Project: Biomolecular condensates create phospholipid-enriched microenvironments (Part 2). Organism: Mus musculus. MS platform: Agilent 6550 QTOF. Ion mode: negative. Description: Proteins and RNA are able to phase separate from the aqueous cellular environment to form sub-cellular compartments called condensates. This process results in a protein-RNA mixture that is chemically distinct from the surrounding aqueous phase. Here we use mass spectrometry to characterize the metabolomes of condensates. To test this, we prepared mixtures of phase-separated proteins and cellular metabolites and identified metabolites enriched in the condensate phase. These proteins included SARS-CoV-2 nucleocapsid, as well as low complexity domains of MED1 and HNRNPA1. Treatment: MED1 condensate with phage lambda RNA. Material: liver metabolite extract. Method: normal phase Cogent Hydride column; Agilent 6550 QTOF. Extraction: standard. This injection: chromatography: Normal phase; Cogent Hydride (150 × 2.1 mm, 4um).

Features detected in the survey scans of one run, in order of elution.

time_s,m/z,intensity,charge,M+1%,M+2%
184,268.993,1.8e4,-,-,-
185,269.984,2.5e4,-,-,-
185,115.944,2.2e4,-,-,-
185,212.981,1.7e4,-,-,-
186,185.007,3.4e4,-,-,-
186,334.052,2.3e4,-,-,-
186,503.091,1.9e4,-,-,-
186,317.009,1.7e4,-,-,-
187,622.133,1.9e4,-,-,-
188,195.906,4.5e4,-,-,-
188,213.010,2.9e4,-,-,-
188,196.905,2.1e4,-,-,-
188,119.035,1.9e4,-,-,-
188,192.052,1.8e4,-,-,-
189,605.156,3.8e4,-,-,-
189,260.023,2.3e4,-,-,-
190,262.993,2.4e4,-,-,-
191,149.046,3.4e4,-,-,-
191,255.004,1.9e4,-,-,-
192,468.996,2.5e4,-,-,-
194,333.037,4.2e4,-,-,-
196,223.026,2.6e4,-,-,-
196,199.037,2.2e4,-,-,-
197,290.017,4.3e4,-,-,-
197,301.006,3.3e4,-,-,-
197,334.062,2.1e4,-,-,-
197,219.489,2.0e4,-,-,-
199,369.008,2.4e4,-,-,-
199,463.187,2.2e4,-,-,-
206,311.902,2.4e4,-,-,-
207,293.892,4.2e4,-,-,-
207,80.965,3.4e4,-,-,-
208,294.890,3.4e4,-,-,-
210,213.007,2.6e4,-,-,-
210,193.036,2.5e4,-,-,-
210,146.042,2.4e4,-,-,-
212,337.078,3.4e4,-,-,-
212,255.233,3.1e4,-,-,-
215,158.106,2.6e4,-,-,-
217,343.082,3.2e4,-,-,-
217,460.115,2.4e4,-,-,-
219,88.004,2.2e4,-,-,-
220,283.264,2.3e4,-,-,-
221,151.013,3.5e4,-,-,-
224,190.036,3.6e4,-,-,-
227,105.019,2.9e4,-,-,-
229,347.004,2.6e4,-,-,-
232,447.137,3.8e4,-,-,-
240,103.004,3.2e4,-,-,-
242,463.188,4.2e4,-,-,-
243,330.039,2.7e4,-,-,-
244,239.078,3.9e4,-,-,-
244,239.023,3.6e4,-,-,-
244,193.036,2.9e4,-,-,-
245,85.029,3.0e4,-,-,-
246,148.992,4.5e4,-,-,-
246,87.009,3.8e4,-,-,-
246,401.075,3.7e4,-,-,-
247,299.994,3.2e4,-,-,-
247,262.972,2.8e4,-,-,-
251,235.572,3.3e4,-,-,-
267,383.101,3.9e4,-,-,-
267,294.984,2.7e4,-,-,-
272,282.085,3.9e4,-,-,-
275,226.996,2.6e4,-,-,-
278,289.433,2.9e4,-,-,-
283,215.065,2.7e4,-,-,-
284,134.895,2.7e4,-,-,-
285,332.175,3.1e4,-,-,-
287,192.991,2.7e4,-,-,-
289,252.998,2.4e4,-,-,-
290,220.989,3.4e4,-,-,-
290,114.934,3.1e4,-,-,-
291,154.949,3.1e4,-,-,-
292,283.264,3.0e4,-,-,-
293,195.906,3.2e4,-,-,-
293,39.004,3.2e4,-,-,-
294,605.156,4.3e4,-,-,-
294,255.233,3.8e4,-,-,-
295,244.989,2.6e4,-,-,-
298,293.892,3.0e4,-,-,-
298,347.004,2.3e4,-,-,-
303,88.004,2.9e4,-,-,-
308,276.994,2.3e4,-,-,-
309,533.102,3.1e4,-,-,-
311,616.105,2.7e4,-,-,-
313,168.015,3.3e4,-,-,-
314,860.195,3.0e4,-,-,-
319,220.989,3.2e4,-,-,-
321,187.073,4.5e4,-,-,-
323,143.082,3.4e4,-,-,-
325,123.545,3.3e4,-,-,-
328,333.038,4.1e4,-,-,-
340,194.994,2.8e4,-,-,-
370,168.988,3.4e4,-,-,-
385,458.120,4.3e4,-,-,-
392,80.965,3.2e4,-,-,-
400,499.051,4.3e4,-,-,-
400,874.095,4.2e4,-,-,-
400,749.080,3.7e4,-,-,-
424,195.051,3.5e4,-,-,-
438,224.024,3.6e4,-,-,-
442,73.040,2.8e4,-,-,-
453,289.629,2.7e4,-,-,-
458,389.051,2.8e4,-,-,-
466,324.094,3.5e4,-,-,-
485,565.128,3.6e4,-,-,-
486,289.428,3.7e4,-,-,-
497,393.012,3.4e4,-,-,-
499,622.133,2.4e4,-,-,-
501,389.014,2.9e4,-,-,-
503,147.030,2.7e4,-,-,-
508,145.540,3.0e4,-,-,-
510,289.279,4.2e4,-,-,-
510,130.052,3.0e4,-,-,-
512,282.066,2.4e4,-,-,-
514,127.076,3.2e4,-,-,-
515,148.044,3.2e4,-,-,-
516,210.992,2.7e4,-,-,-
517,268.049,4.4e4,-,-,-
517,144.994,4.2e4,-,-,-
517,136.992,2.2e4,-,-,-
518,162.983,3.4e4,-,-,-
518,235.993,2.7e4,-,-,-
518,89.024,2.7e4,-,-,-
518,622.133,2.2e4,-,-,-
519,194.990,2.3e4,-,-,-
520,220.988,2.0e4,-,-,-
521,188.982,3.8e4,-,-,-
521,244.987,2.1e4,-,-,-
522,251.004,3.7e4,-,-,-
522,130.993,2.3e4,-,-,-
523,253.039,3.6e4,-,-,-
524,607.132,2.7e4,-,-,-
525,640.140,4.3e4,-,-,-
527,473.032,2.1e4,-,-,-
528,99.009,4.2e4,-,-,-
528,161.045,2.6e4,-,-,-
530,146.046,4.3e4,-,-,-
530,250.003,2.5e4,-,-,-
530,289.961,2.4e4,-,-,-
531,138.985,3.1e4,-,-,-
532,168.991,2.3e4,-,-,-
533,313.065,4.4e4,-,-,-
533,370.062,3.0e4,-,-,-
534,864.576,2.7e4,-,-,-
534,248.084,2.6e4,-,-,-
534,145.540,2.0e4,-,-,-
535,173.082,3.7e4,-,-,-
536,289.278,3.4e4,-,-,-
536,493.206,2.2e4,-,-,-
537,276.047,3.6e4,-,-,-
537,840.575,2.5e4,-,-,-
538,535.819,4.0e4,-,-,-
540,173.004,2.2e4,-,-,-
542,39.004,1.7e4,-,-,-
543,204.088,2.0e4,-,-,-
544,276.995,1.7e4,-,-,-
544,515.999,1.2e4,-,-,-
545,118.993,2.2e4,-,-,-
545,378.097,2.0e4,-,-,-
545,320.992,1.1e4,-,-,-
545,324.027,1.1e4,-,-,-
546,174.089,3.4e4,-,-,-
546,244.057,1.5e4,-,-,-
547,525.143,4.1e4,-,-,-
547,523.820,2.6e4,2,64,-
547,596.021,1.3e4,-,-,-
547,509.312,1.3e4,-,-,-
548,816.575,4.0e4,1,48,30
548,401.996,2.2e4,-,-,-
548,300.023,1.2e4,-,-,-
549,287.984,3.3e4,-,-,-
549,170.046,2.5e4,-,-,-
549,144.067,2.4e4,-,-,-
550,128.035,3.2e4,-,-,-
550,159.067,2.2e4,-,-,-
550,158.939,1.1e4,-,-,-
551,427.004,1.3e4,-,-,-
551,408.998,1.1e4,-,-,-
552,613.139,2.3e4,-,-,-
552,605.147,2.3e4,-,-,-
552,243.088,1.5e4,-,-,-
552,418.076,1.1e4,-,-,-
552,273.002,7.9e3,-,-,-
553,411.024,1.0e4,-,-,-
553,423.008,8.6e3,-,-,-
553,241.217,7.5e3,-,-,-
553,418.022,7.1e3,-,-,-
554,161.045,1.9e4,-,-,-
554,156.030,1.0e4,-,-,-
554,288.996,8.8e3,-,-,-
554,114.934,8.3e3,-,-,-
554,769.994,7.9e3,-,-,-
555,88.040,3.0e4,-,-,-
555,270.067,1.2e4,-,-,-
555,178.072,1.1e4,-,-,-
555,301.023,1.1e4,-,-,-
555,306.001,1.0e4,-,-,-
555,236.004,9.0e3,-,-,-
